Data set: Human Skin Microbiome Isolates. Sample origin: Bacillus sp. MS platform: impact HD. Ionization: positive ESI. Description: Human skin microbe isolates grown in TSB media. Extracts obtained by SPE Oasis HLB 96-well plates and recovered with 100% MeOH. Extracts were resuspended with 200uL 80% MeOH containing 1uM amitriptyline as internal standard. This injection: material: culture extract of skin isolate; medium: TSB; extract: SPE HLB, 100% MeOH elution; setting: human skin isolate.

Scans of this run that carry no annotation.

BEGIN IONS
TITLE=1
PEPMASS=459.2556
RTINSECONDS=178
70.036 23
86.069 7
98.034 9
120.057 8
126.032 9
129.080 5
169.114 32
170.118 5
173.109 6
197.111 19
263.126 100
264.129 18
360.183 60
361.187 18
END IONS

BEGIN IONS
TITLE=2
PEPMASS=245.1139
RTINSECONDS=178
70.036 13
86.069 8
98.033 33
103.029 13
105.042 5
120.057 100
121.058 5
125.048 8
126.057 7
153.046 8
154.052 95
172.092 25
217.117 8
245.112 7
END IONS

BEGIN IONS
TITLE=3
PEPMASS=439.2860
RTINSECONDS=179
70.036 38
86.069 19
98.034 11
116.046 11
126.032 9
129.079 21
136.054 15
183.131 56
211.128 28
226.140 20
229.140 100
230.143 16
326.197 56
327.201 11
END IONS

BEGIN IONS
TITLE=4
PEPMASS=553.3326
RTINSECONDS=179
70.036 8
86.069 5
126.031 5
129.079 4
155.096 5
183.095 5
195.096 5
200.122 27
201.124 4
228.119 6
229.140 92
230.143 14
326.197 100
327.200 23
END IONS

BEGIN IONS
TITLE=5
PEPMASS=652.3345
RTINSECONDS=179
70.036 22
86.069 15
120.057 18
129.080 16
136.053 32
155.061 19
171.057 24
183.130 39
189.069 16
211.128 44
233.114 17
279.121 100
280.125 21
652.334 15
END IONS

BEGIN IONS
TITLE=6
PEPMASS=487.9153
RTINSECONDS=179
70.036 39
84.053 22
86.069 20
116.046 100
120.057 38
129.079 56
136.053 23
169.113 44
197.111 25
217.118 30
226.139 46
227.088 40
263.126 31
389.180 19
END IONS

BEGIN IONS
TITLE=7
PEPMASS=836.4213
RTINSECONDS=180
155.061 34
171.057 49
183.131 30
187.090 30
189.070 28
230.099 32
337.214 48
357.169 29
365.210 63
379.226 26
526.284 67
594.325 100
609.338 25
624.264 71
END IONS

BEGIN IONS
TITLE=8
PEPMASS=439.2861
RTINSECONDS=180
70.036 26
86.069 14
98.034 5
116.047 18
126.032 5
129.080 3
183.131 100
184.134 14
211.128 71
212.131 10
229.140 58
230.143 8
324.218 7
326.197 12
END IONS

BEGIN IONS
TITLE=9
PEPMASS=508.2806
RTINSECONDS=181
120.057 30
136.053 94
155.061 41
183.131 42
217.118 88
226.140 36
229.140 29
233.114 36
244.151 100
245.114 34
252.121 30
261.110 35
337.214 88
365.210 54
END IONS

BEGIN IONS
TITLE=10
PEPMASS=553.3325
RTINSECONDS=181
70.036 12
86.069 6
120.057 6
129.079 7
155.061 6
183.131 8
195.095 6
200.122 22
211.128 10
229.139 97
230.142 13
247.098 11
326.197 100
327.201 19
END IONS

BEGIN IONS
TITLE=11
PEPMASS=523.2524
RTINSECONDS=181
70.036 28
116.046 36
120.057 61
136.053 94
169.114 20
215.123 20
217.118 100
218.120 16
233.114 73
245.115 56
261.110 67
262.112 18
263.126 40
408.185 15
END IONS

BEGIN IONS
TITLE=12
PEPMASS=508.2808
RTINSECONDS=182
70.036 36
120.057 28
129.079 30
136.054 100
155.061 40
183.131 38
217.118 77
226.140 44
229.140 89
233.113 29
244.152 79
245.115 29
337.214 69
365.210 44
END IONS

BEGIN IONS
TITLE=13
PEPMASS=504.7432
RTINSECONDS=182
70.036 28
129.079 30
136.054 63
167.062 34
185.074 37
217.118 69
226.140 68
229.140 100
233.080 31
244.152 46
245.114 28
337.214 37
365.210 24
389.211 33
END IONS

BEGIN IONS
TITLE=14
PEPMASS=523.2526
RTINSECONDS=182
70.036 34
116.047 37
120.057 59
136.054 92
155.061 13
217.118 100
218.120 17
233.113 82
234.117 14
245.114 49
261.110 66
263.126 40
360.183 15
408.185 18
END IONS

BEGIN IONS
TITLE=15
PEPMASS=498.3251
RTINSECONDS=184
70.036 6
86.069 5
127.064 50
128.067 5
155.061 100
156.064 10
183.130 8
231.155 4
240.156 20
241.159 4
268.153 28
269.156 5
339.230 8
367.225 4
END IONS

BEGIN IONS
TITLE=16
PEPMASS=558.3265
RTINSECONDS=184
70.036 7
126.032 5
136.053 3
171.130 8
195.095 5
199.127 4
263.126 100
264.129 19
360.183 89
361.187 25
END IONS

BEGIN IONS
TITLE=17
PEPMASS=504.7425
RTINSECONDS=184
70.036 25
116.047 34
129.080 46
136.054 52
167.062 62
185.074 62
217.118 72
226.140 100
229.140 35
233.080 52
244.152 24
245.115 28
279.122 23
389.212 49
END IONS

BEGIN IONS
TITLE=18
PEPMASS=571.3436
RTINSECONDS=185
70.035 9
86.033 22
86.069 17
120.057 8
143.060 18
155.061 9
171.057 40
189.106 10
197.111 9
215.123 39
229.139 65
243.119 17
302.160 100
303.165 18
END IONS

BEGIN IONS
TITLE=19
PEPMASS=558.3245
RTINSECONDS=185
70.036 14
136.054 23
155.061 10
171.130 7
183.131 10
217.117 14
235.129 7
244.151 10
263.126 100
264.129 18
337.214 14
360.183 79
361.186 21
365.210 7
END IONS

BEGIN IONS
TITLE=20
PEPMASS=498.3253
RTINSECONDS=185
70.036 6
86.069 6
127.064 52
128.067 5
155.061 100
156.064 10
183.131 10
240.156 20
241.158 4
250.140 4
268.153 25
269.155 5
339.229 7
367.225 4
END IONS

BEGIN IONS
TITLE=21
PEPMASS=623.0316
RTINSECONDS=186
217.118 25
245.114 15
331.945 12
351.951 9
393.964 23
413.970 15
415.965 14
455.982 19
475.990 21
477.985 39
540.003 100
541.005 10
558.014 32
623.031 90
END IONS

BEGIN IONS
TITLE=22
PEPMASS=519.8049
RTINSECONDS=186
70.036 19
86.069 36
116.046 42
120.057 20
127.063 16
136.052 13
155.061 23
185.146 100
186.151 16
213.142 28
217.117 19
233.113 14
342.191 13
410.244 15
END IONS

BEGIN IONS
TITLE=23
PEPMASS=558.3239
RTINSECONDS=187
70.036 16
136.053 33
155.061 15
183.131 14
217.117 16
235.128 8
244.151 13
252.120 7
263.126 100
264.129 20
337.214 17
360.183 83
361.186 23
365.211 9
END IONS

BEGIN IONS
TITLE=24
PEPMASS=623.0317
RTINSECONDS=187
217.118 20
245.114 13
331.944 12
351.952 8
393.964 23
413.971 15
415.965 14
455.983 20
475.989 22
477.986 39
540.003 100
541.007 9
558.014 33
623.031 88
END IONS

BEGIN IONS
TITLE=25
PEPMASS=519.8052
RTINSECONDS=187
70.037 22
72.052 20
86.070 41
116.046 58
120.057 35
127.064 20
129.079 25
136.054 23
155.061 48
185.147 100
213.144 27
245.114 19
342.192 18
410.242 15
END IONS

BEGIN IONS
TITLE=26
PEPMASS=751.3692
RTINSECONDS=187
70.036 50
120.057 38
155.060 33
169.115 39
171.057 58
197.111 47
233.113 35
261.111 66
263.125 100
302.160 63
326.161 61
360.183 47
489.230 96
751.365 63
END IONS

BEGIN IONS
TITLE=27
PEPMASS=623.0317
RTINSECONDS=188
136.054 13
217.118 53
245.114 35
263.126 22
331.944 13
360.184 18
393.964 26
413.971 16
455.983 22
475.991 24
477.986 40
540.004 100
558.016 32
623.032 83
END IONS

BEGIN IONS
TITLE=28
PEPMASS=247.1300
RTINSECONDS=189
72.052 5
85.012 6
91.027 8
103.029 13
105.044 9
113.009 16
117.045 4
120.057 100
121.060 6
130.042 5
154.053 5
156.069 8
174.109 69
175.112 6
END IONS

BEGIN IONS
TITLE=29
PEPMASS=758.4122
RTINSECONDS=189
171.057 12
199.091 10
217.118 23
227.087 33
245.113 15
268.152 11
302.160 53
343.153 8
344.173 100
345.175 20
428.245 13
456.239 8
588.302 27
589.305 12
END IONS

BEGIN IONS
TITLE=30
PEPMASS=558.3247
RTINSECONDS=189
70.036 27
86.069 14
120.057 25
129.079 18
136.053 19
155.062 14
183.131 13
206.101 52
217.117 17
226.140 15
229.140 23
263.126 100
264.129 18
360.184 52
END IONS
